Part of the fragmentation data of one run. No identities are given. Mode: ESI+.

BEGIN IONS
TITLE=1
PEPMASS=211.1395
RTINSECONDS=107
193.1334 19
165.1392 5
152.1261 11
151.1224 100
137.1022 5
136.0989 38
135.0917 8
123.0912 9
122.0821 6
121.0748 8
95.0593 5
END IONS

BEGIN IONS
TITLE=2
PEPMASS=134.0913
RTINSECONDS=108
131.0607 6
121.0379 6
120.0442 5
119.0719 14
118.0690 7
117.0696 35
116.0627 6
115.0534 100
104.0469 9
END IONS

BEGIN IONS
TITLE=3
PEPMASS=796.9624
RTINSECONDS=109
796.9674 6
609.2313 12
608.2284 29
587.7278 7
587.2256 11
566.2188 8
423.1618 9
421.1454 14
405.1504 10
387.1396 6
236.0762 5
218.0650 10
204.0864 13
189.0943 8
188.0916 100
171.0847 5
170.0813 40
168.0656 27
146.0810 5
138.0547 36
128.0697 9
126.0535 7
END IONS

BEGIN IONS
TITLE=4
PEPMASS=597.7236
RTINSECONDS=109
597.7299 23
594.2368 5
587.2265 7
441.2967 10
423.1596 11
421.1448 15
405.1496 8
236.0784 8
218.0651 25
204.0856 13
189.0948 7
188.0912 100
186.0759 10
170.0814 47
168.0655 31
146.0813 12
144.0663 6
139.0579 5
138.0547 53
128.0708 14
126.0532 8
96.0437 6
END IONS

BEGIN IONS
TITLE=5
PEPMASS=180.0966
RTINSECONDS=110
135.0988 9
134.0958 91
119.0725 8
118.0696 8
117.0690 100
116.0578 9
115.0534 83
107.0479 9
104.0484 4
END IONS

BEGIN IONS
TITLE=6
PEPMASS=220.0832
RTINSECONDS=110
192.1120 12
192.0926 30
191.0860 72
190.0767 20
189.0693 28
174.0559 14
165.0707 19
165.0529 13
161.1103 14
147.0426 18
146.0582 12
143.0705 14
136.0756 100
128.0507 14
123.0436 33
119.0470 14
118.0623 12
115.0542 16
103.0522 20
102.9289 13
101.0021 17
95.0484 18
END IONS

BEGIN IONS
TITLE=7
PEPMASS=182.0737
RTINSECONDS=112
135.0994 10
134.0958 95
121.0770 4
119.0711 10
118.0699 17
117.0691 100
116.0583 9
115.0538 55
107.0479 9
106.0657 4
101.0026 5
END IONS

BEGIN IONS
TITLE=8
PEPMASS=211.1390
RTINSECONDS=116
193.1331 12
152.1258 9
151.1225 100
137.1029 5
136.0988 40
135.0912 7
123.0902 9
122.0825 4
121.0756 10
95.0594 5
END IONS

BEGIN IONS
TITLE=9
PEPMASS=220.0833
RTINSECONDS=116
192.0918 29
191.0853 100
190.0786 14
189.0696 13
165.0716 7
161.1067 17
158.0605 7
147.0911 11
146.0821 15
146.0598 10
144.0806 9
143.0716 6
142.0632 10
133.0740 13
132.0661 11
130.0640 7
120.0794 11
115.0533 15
105.0693 30
103.0534 6
102.9279 9
101.0023 8
END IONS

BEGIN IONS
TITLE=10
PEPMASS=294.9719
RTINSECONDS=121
252.1319 15
248.1276 44
235.1117 14
230.1167 29
221.0925 16
220.0882 100
203.0881 23
202.0759 15
193.1012 15
192.0938 74
191.0854 43
180.9457 23
170.0968 35
162.0229 18
137.0701 13
136.0620 19
134.9561 14
121.0756 17
120.0795 56
119.0720 30
115.0536 35
107.0485 17
END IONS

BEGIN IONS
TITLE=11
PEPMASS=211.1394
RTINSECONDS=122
193.1337 13
152.1260 9
151.1224 100
137.1022 4
136.0987 42
135.0912 7
123.0909 7
122.0826 5
121.0751 9
95.0591 4
END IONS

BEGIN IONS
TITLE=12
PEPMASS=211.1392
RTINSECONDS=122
193.1336 15
152.1263 10
151.1225 100
136.0989 38
135.0909 6
123.0908 6
122.0829 5
121.0756 8
END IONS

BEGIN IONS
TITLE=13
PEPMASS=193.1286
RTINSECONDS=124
191.0848 22
167.0835 6
162.0556 50
155.0811 6
154.0735 17
151.1238 16
145.0474 12
144.0437 100
136.0986 6
135.0434 7
130.0653 6
124.1117 13
123.0909 14
121.0760 9
117.0510 7
116.0487 77
108.0791 6
108.0666 6
100.0762 6
98.0583 12
97.0747 9
95.0592 5
END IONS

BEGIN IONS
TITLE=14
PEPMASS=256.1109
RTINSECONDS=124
256.1147 86
214.0856 69
210.0742 78
194.0669 51
193.1340 56
182.0948 51
169.0854 56
164.0704 83
156.1023 96
151.1209 100
150.0668 43
149.0702 69
146.0589 44
134.9566 49
120.9412 49
120.0799 64
118.0640 52
113.0589 41
110.0608 48
104.0479 51
102.9288 54
98.0606 60
END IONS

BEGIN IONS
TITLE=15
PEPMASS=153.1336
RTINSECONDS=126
124.0974 28
123.0911 100
97.0755 9
END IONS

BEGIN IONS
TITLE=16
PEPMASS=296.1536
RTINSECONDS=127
296.1575 100
278.1490 18
252.1332 23
235.1103 10
229.1334 13
221.0948 19
220.0879 72
211.1209 17
205.1003 18
204.0948 21
203.0849 22
202.0801 13
193.0963 19
192.0937 41
191.0870 20
162.0201 12
147.0254 10
134.9560 11
120.0811 24
115.0535 23
110.0696 11
105.0331 10
END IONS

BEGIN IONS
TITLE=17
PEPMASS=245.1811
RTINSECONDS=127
195.1113 38
195.0753 100
177.1032 16
177.0636 19
167.0824 20
154.0710 29
153.1022 16
149.1086 20
149.0711 14
135.0911 27
126.0892 15
125.0686 15
122.0823 21
120.0796 97
115.0527 16
111.0376 19
108.0801 15
105.0685 27
105.0443 15
103.0551 18
101.0230 22
98.0587 51
END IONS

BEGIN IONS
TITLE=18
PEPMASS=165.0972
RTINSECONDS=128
150.0790 9
149.0704 4
145.0837 8
144.0813 5
144.0432 7
137.1056 5
137.0695 11
123.0912 13
123.0050 5
122.0825 46
122.0577 7
121.0750 100
120.0798 35
116.0481 4
115.0529 5
109.0676 5
108.0674 33
107.0590 31
106.0506 5
105.0459 5
103.0556 10
95.0651 8
END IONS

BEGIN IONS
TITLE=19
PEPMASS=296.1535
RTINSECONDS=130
296.1573 64
278.1474 14
252.1309 18
248.1255 12
230.1185 23
221.0903 12
220.0882 100
211.1226 14
205.0990 15
204.0921 9
203.0856 20
193.0990 17
192.0939 31
188.0717 10
182.0975 12
170.0971 8
162.0207 10
150.0780 11
120.0788 25
116.0574 7
115.0536 21
112.0199 8
END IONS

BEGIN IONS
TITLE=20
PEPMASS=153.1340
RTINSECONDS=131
153.1380 17
124.0975 31
123.0908 100
97.0743 11
END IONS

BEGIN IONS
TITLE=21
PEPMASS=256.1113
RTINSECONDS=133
167.0668 31
164.0927 25
156.1013 100
151.1219 23
150.0538 25
149.0705 33
147.0899 25
143.9560 33
136.0985 24
134.9548 33
134.0924 30
134.0263 28
133.0085 36
130.9334 32
128.1053 26
115.0518 31
113.0594 27
112.0845 26
112.0357 27
102.9278 52
102.0557 27
95.0472 24
END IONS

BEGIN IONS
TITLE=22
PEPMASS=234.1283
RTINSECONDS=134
220.0882 9
216.1225 13
203.0846 6
198.1140 17
191.0843 7
156.1014 8
146.0596 5
142.0632 6
139.0935 7
138.0906 56
127.0744 8
126.0907 20
120.0803 10
117.0905 9
116.0337 13
110.0958 10
110.0602 12
109.0636 100
103.0529 5
99.0793 24
98.0227 48
96.0427 6
END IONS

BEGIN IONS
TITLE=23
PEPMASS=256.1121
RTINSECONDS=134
256.1136 56
242.0617 34
191.0816 39
170.0641 31
156.1022 100
151.1220 34
149.0708 25
148.0371 23
144.0804 25
138.0531 25
136.0932 34
134.9551 84
134.0280 36
133.0091 64
125.0235 34
121.0733 50
120.0799 40
113.0582 56
112.0369 43
102.9277 25
102.0894 25
95.0852 26
END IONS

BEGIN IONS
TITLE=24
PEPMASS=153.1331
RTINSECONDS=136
124.0978 33
123.0910 100
97.0748 10
END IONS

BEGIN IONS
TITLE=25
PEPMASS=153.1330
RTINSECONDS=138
124.0978 38
123.0910 100
97.0750 10
END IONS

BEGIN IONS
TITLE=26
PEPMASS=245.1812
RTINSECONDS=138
196.0769 17
195.1129 28
195.0760 100
177.1025 18
177.0659 34
167.0790 13
161.0257 9
154.0726 17
153.1010 11
149.1085 22
149.0711 10
135.0930 9
134.0821 7
130.0642 9
125.1059 11
122.0634 8
120.0802 34
111.0913 10
108.0427 7
107.0593 6
105.0678 14
98.0598 11
END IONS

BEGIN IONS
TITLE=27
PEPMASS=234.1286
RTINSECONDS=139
220.0890 6
216.1222 10
202.0780 16
198.1118 42
192.0958 6
188.0700 6
156.1016 12
146.0591 9
142.0652 7
139.0929 10
138.0905 86
127.0749 10
126.0912 7
116.0331 14
111.0648 8
110.0955 17
110.0665 9
109.0637 100
103.0522 7
99.0789 30
98.0226 98
95.0848 9
END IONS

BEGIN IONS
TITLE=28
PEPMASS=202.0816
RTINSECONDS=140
202.0781 44
190.0773 24
166.0653 24
158.0960 24
157.0850 32
156.1001 32
156.0797 45
155.0607 53
154.0670 25
146.0588 27
145.0655 17
143.0714 63
142.0631 25
132.0789 28
132.0436 17
130.0649 47
129.0687 56
128.0608 56
127.0509 32
118.0636 72
117.0572 100
115.0535 55
END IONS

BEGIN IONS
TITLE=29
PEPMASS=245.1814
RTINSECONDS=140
196.0802 9
195.1128 28
195.0767 100
178.1040 7
177.1041 22
177.0667 29
167.0815 19
161.0257 8
157.0424 9
156.0802 7
154.0719 16
153.1010 17
149.1074 18
149.0673 9
135.0907 9
129.0686 8
125.1076 11
120.0795 26
108.0070 9
105.0685 10
103.0535 8
98.0598 14
END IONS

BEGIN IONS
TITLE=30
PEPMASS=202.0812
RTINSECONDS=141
202.0778 16
184.0750 9
158.0927 9
156.0800 54
155.0594 22
146.0593 25
144.0782 7
143.0727 33
142.0641 10
141.0562 7
132.0796 29
132.0435 10
130.0651 43
129.0687 85
128.9497 7
128.0605 37
127.0529 7
119.0672 13
118.0639 100
117.0563 92
115.0527 20
105.0690 7
END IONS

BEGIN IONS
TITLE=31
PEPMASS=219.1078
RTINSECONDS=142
202.0861 14
191.0855 22
184.0749 16
158.0961 32
157.0855 22
156.0800 100
154.0650 8
147.0623 8
146.0962 18
146.0596 52
144.0796 27
143.0722 45
142.0648 14
132.0799 32
131.0703 9
130.0648 64
129.0691 67
128.0615 40
119.0678 10
118.0640 75
117.0563 95
115.0534 18
END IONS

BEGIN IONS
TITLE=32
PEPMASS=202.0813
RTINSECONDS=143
202.0776 7
184.0741 6
158.0962 11
157.0865 16
156.0802 65
155.0619 8
154.0647 14
146.0595 28
143.0725 33
142.0639 9
132.0803 11
132.0433 6
130.0647 42
129.0693 63
128.0610 41
127.0535 4
119.0661 9
118.0642 70
117.0564 100
116.0575 4
115.0537 16
103.0526 5
END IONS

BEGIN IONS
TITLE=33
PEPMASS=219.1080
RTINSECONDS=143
202.0863 16
191.0861 9
184.0763 17
158.0962 28
157.0869 22
156.0806 100
154.0647 8
147.0632 6
146.0962 15
146.0593 48
144.0797 24
143.0727 37
142.0646 10
132.0802 26
131.0707 13
130.0650 52
129.0695 60
128.0613 27
119.0676 7
118.0641 77
117.0566 98
115.0532 14
END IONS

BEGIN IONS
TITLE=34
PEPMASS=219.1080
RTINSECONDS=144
202.0863 21
191.0852 6
184.0759 18
158.0964 27
157.0867 17
156.0804 100
155.0704 6
154.0650 6
147.0628 7
146.0960 12
146.0596 53
144.0799 20
143.0724 37
142.0647 10
132.0803 24
131.0712 10
130.0650 49
129.0690 54
128.0618 23
118.0641 72
117.0566 86
115.0535 13
END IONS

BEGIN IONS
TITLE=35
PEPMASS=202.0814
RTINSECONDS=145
184.0754 6
158.0957 9
157.0871 16
156.0806 58
155.0621 9
154.0646 12
146.0596 21
143.0726 32
142.0641 10
132.0799 12
132.0439 5
130.0651 47
129.0689 58
128.0614 40
127.0543 5
119.0670 5
118.0640 68
117.0564 100
116.0594 5
115.0534 19
103.0538 5
END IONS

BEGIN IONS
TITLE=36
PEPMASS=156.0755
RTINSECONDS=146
154.0650 34
153.1371 21
144.0782 10
143.0725 84
142.0637 15
141.0592 12
140.0489 15
137.1069 15
130.0647 65
129.0681 59
128.0618 100
127.0525 20
123.0904 40
118.0628 18
117.0554 80
116.0600 24
115.0532 37
113.9628 8
109.0755 10
106.9922 9
103.0529 16
97.0763 10
END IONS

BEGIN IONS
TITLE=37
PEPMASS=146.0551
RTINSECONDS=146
144.0790 12
143.0715 40
142.0663 14
136.0991 9
131.0716 50
130.0643 100
129.0479 7
128.0605 15
121.0771 12
120.0739 6
120.0438 7
119.0674 13
118.0629 48
117.0570 87
116.0573 9
115.0521 8
107.0723 7
106.0640 18
105.0432 7
103.0528 35
103.0106 11
102.0453 14
END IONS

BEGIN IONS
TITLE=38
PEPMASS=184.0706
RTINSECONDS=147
166.0640 21
156.0805 56
155.0617 21
154.0657 21
142.0648 20
141.0684 18
139.0536 18
135.0898 25
129.0685 56
128.9373 19
128.0614 63
121.0818 26
120.0802 28
117.0562 53
115.0550 25
112.0629 20
111.0530 22
110.0680 24
107.0589 28
103.0538 25
101.0024 20
97.9681 100
END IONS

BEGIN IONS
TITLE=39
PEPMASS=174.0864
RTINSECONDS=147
156.0791 23
153.9951 39
145.0829 12
144.0811 55
143.0729 16
132.0790 53
131.0701 30
130.0646 50
129.0661 37
128.0607 31
123.0912 15
122.0594 12
118.0632 22
117.0560 100
115.0528 57
111.9831 30
105.0677 13
105.0469 11
103.0550 14
101.0021 56
98.9731 11
95.0581 22
END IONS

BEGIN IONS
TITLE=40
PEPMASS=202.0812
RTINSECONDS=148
184.0756 8
158.0961 10
157.0867 17
156.0801 64
155.0630 10
154.0649 11
146.0594 25
143.0722 35
142.0649 12
132.0804 11
132.0436 5
130.0652 42
129.0690 67
128.0611 45
127.0538 5
119.0674 7
118.0641 71
117.0565 100
115.0534 18
103.0531 5
END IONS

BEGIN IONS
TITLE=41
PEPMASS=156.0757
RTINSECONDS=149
154.1428 5
154.0642 41
153.1386 9
144.0759 4
143.0718 73
142.0661 7
140.0505 8
137.1067 8
130.0637 41
129.0689 40
129.0449 6
128.0613 100
127.0536 9
123.0906 11
118.0639 9
117.0571 55
116.9768 9
116.0616 8
116.0483 5
115.0533 32
106.9907 8
103.0525 11
END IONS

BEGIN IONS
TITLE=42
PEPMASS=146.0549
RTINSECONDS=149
144.0780 21
143.0717 24
142.0653 8
132.0648 6
131.0723 51
130.0643 100
128.0605 21
127.0512 11
121.0760 5
121.0358 5
118.0634 49
117.0726 8
117.0563 59
116.0569 11
115.0532 32
114.9640 4
112.0741 5
106.0644 37
105.0413 5
104.0473 8
103.0540 33
99.9336 5
END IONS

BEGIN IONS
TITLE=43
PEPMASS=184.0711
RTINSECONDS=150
184.0748 38
166.0648 59
156.0797 22
155.0612 21
154.0653 48
142.0654 21
140.0519 18
139.0545 18
137.1061 17
129.0691 55
128.0622 96
126.9657 18
121.0832 19
120.0794 47
118.9426 19
117.0569 18
116.0579 26
115.0525 26
112.0610 22
103.0519 47
100.9316 36
97.9672 100
END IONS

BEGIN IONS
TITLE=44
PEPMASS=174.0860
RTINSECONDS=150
159.0870 9
157.0773 12
156.0805 16
155.0590 14
145.0783 16
144.0798 52
133.0776 12
132.0802 90
132.0421 17
130.0647 94
129.0681 10
128.0615 38
124.0724 11
118.0617 20
117.0570 100
115.0524 23
111.9845 19
105.0689 16
103.0518 15
101.0007 21
100.0755 13
95.0592 66
END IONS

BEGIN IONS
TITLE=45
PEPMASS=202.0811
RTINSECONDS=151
184.0757 8
158.0957 11
157.0865 15
156.0805 68
155.0628 10
154.0649 17
146.0594 22
144.0760 4
143.0724 42
142.0643 10
132.0803 13
132.0436 5
131.0683 5
130.0649 43
129.0690 62
128.0612 43
127.0536 6
119.0670 7
118.0642 79
117.0565 100
115.0532 19
103.0530 5
END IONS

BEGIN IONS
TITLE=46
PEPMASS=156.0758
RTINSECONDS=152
156.0796 45
154.0648 40
145.0650 8
143.0723 79
142.0650 10
137.1076 11
131.0655 6
130.0646 65
129.0679 68
128.0614 100
127.0535 34
126.0457 9
123.0932 5
119.0674 5
117.0563 54
116.9762 6
116.0566 7
115.0537 26
108.9583 5
105.0430 6
103.0543 10
102.0470 9
END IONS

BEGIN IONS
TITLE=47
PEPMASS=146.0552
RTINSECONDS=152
144.0808 32
143.0727 49
142.0644 11
132.0770 16
131.0881 15
131.0728 95
131.0480 15
130.0641 84
129.0725 12
129.0473 13
128.0613 22
127.0633 11
120.0788 16
119.0666 13
118.0649 100
117.0564 99
116.0476 13
115.0543 33
106.0642 64
105.0437 26
104.0514 16
103.0526 96
END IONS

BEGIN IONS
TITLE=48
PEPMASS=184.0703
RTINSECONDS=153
184.0742 38
170.0579 24
166.0648 29
156.0789 36
156.0637 27
155.0760 24
155.0583 58
154.0636 50
142.0640 34
141.0561 24
139.0551 47
129.0694 88
128.0610 68
127.0546 33
126.9669 43
120.0804 29
115.0536 79
112.0611 21
107.0600 40
103.0528 21
100.9326 22
97.9677 100
END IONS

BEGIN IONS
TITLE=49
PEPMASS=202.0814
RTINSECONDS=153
184.0760 8
158.0961 12
157.0868 20
156.0804 69
155.0623 10
154.0648 17
146.0596 22
144.0759 5
143.0721 38
142.0645 14
132.0802 15
132.0443 8
131.0693 5
130.0650 44
129.0690 69
128.0613 50
127.0533 5
119.0677 6
118.0641 84
117.0565 100
115.0536 17
103.0532 5
END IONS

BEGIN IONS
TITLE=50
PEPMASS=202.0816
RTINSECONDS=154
184.0760 11
158.0963 13
157.0872 19
156.0803 77
155.0614 10
154.0644 13
146.0599 28
144.0758 4
143.0723 35
142.0647 12
132.0804 15
132.0443 4
131.0687 5
130.0651 48
129.0690 67
128.0613 41
127.0539 7
119.0674 7
118.0640 78
117.0566 100
115.0530 20
103.0530 4
END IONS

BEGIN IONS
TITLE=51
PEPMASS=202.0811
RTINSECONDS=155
184.0754 11
158.0954 13
157.0871 18
156.0805 79
155.0627 9
154.0646 14
146.0595 27
143.0723 40
142.0649 14
132.0798 15
132.0439 5
131.0685 5
130.0650 42
129.0689 67
128.0612 44
127.0532 5
119.0674 6
118.0639 73
117.0566 100
115.0534 21
103.0533 4
END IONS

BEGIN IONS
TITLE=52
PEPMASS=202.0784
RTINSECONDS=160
184.0759 11
158.0963 15
157.0862 18
156.0805 73
155.0620 12
154.0650 19
146.0595 27
144.0764 5
143.0724 39
142.0646 14
132.0799 16
132.0439 8
131.0689 4
130.0651 41
129.0690 75
128.0613 41
127.0536 7
119.0675 6
118.0641 81
117.0566 100
115.0535 16
103.0534 4
END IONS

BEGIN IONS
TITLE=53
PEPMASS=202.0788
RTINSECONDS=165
184.0755 10
158.0957 14
157.0868 19
156.0803 82
155.0621 14
154.0647 22
146.0595 30
144.0759 5
143.0725 38
142.0643 12
132.0804 14
131.0696 5
130.0651 43
129.0690 64
128.0612 43
127.0535 9
119.0673 5
118.0640 80
117.0566 100
115.0536 20
END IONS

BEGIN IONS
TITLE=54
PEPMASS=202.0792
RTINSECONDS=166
184.0759 11
158.0954 15
157.0862 12
156.0803 65
155.0615 9
154.0648 14
146.0597 26
144.0757 7
143.0723 33
142.0650 12
132.0797 15
132.0430 5
131.0681 5
130.0650 41
129.0688 67
128.0612 40
127.0540 7
119.0677 7
118.0640 79
117.0565 100
115.0531 19
END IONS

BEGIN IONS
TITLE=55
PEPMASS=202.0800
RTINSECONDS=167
184.0757 7
158.0957 12
157.0877 15
156.0804 72
155.0616 11
154.0647 19
146.0596 27
144.0754 5
143.0724 37
142.0645 13
132.0797 15
132.0440 5
130.0649 40
129.0690 65
128.0611 43
127.0533 7
119.0670 8
118.0639 77
117.0565 100
115.0532 16
END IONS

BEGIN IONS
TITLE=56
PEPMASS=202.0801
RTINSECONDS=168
184.0757 10
158.0959 12
157.0868 19
156.0801 76
155.0629 10
154.0651 19
146.0594 27
144.0761 5
143.0723 37
142.0649 13
132.0800 14
132.0433 6
131.0686 6
130.0648 41
129.0687 68
128.0611 39
127.0532 8
119.0677 8
118.0638 78
117.0565 100
116.0594 4
115.0536 15
END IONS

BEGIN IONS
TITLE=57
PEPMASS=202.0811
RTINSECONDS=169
184.0755 11
158.0960 12
157.0869 16
156.0803 70
155.0612 11
154.0650 15
146.0596 25
144.0751 5
143.0723 34
142.0648 13
132.0801 15
132.0444 5
130.0650 38
129.0690 61
128.0611 40
127.0538 7
119.0673 6
118.0639 74
117.0563 100
115.0534 16
103.0533 5
END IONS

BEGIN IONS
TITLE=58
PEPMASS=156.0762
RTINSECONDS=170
156.0795 36
154.0638 18
153.1397 5
144.0749 6
143.0730 77
142.0637 16
141.0551 6
134.9769 5
130.0660 29
129.0695 40
128.0610 100
127.0534 18
126.0450 9
117.0566 63
116.9744 10
116.0615 8
115.0534 23
110.0838 16
103.0529 12
102.0462 5
97.0739 5
95.0592 4
END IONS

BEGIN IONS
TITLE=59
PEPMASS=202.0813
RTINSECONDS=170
184.0757 10
158.0961 10
157.0867 15
156.0804 70
155.0630 8
154.0646 13
146.0592 22
143.0723 38
142.0647 13
132.0800 14
132.0438 5
131.0687 4
130.0650 40
129.0689 68
128.0611 45
127.0535 5
119.0678 6
118.0639 74
117.0564 100
115.0532 19
END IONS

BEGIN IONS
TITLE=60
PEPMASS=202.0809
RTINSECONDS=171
184.0760 10
158.0960 13
157.0867 16
156.0802 70
155.0626 8
154.0645 12
146.0596 23
143.0722 34
142.0648 13
132.0802 13
132.0438 6
130.0650 43
129.0690 63
128.0611 38
127.0540 5
119.0678 6
118.0640 76
117.0565 100
115.0533 18
END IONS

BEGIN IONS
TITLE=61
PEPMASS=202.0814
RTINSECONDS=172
184.0758 10
158.0963 14
157.0868 15
156.0804 70
155.0622 10
154.0647 13
146.0597 27
143.0723 40
142.0644 13
132.0802 14
132.0440 5
130.0650 46
129.0691 71
128.0613 43
127.0534 5
119.0671 6
118.0639 74
117.0565 100
116.0607 5
115.0537 17
END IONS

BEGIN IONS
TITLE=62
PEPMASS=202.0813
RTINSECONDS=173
184.0754 10
158.0959 12
157.0862 15
156.0802 69
155.0629 9
154.0649 12
146.0595 25
144.0760 4
143.0724 36
142.0644 13
132.0799 13
132.0439 6
131.0682 4
130.0649 39
129.0689 60
128.0611 39
127.0535 5
119.0675 6
118.0641 68
117.0565 100
115.0534 17
END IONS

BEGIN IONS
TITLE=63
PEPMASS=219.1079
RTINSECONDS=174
202.0860 20
184.0755 18
174.0915 5
158.0959 26
157.0861 16
156.0801 100
154.0647 7
147.0628 5
146.0956 20
146.0593 47
144.0797 29
143.0723 32
142.0643 8
132.0799 25
131.0714 13
130.0647 51
129.0689 56
128.0611 23
119.0673 6
118.0639 68
117.0564 86
115.0534 10
END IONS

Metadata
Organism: Photorhabdus or Xenorhabdus
Acquired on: impact
Preparation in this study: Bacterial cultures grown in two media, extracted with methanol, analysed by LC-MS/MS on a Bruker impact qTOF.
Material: bacterial culture extract
Extract: methanol
Method: Bruker impact qTOF LC-MS/MS
Project: PhotoXeno Thai screen
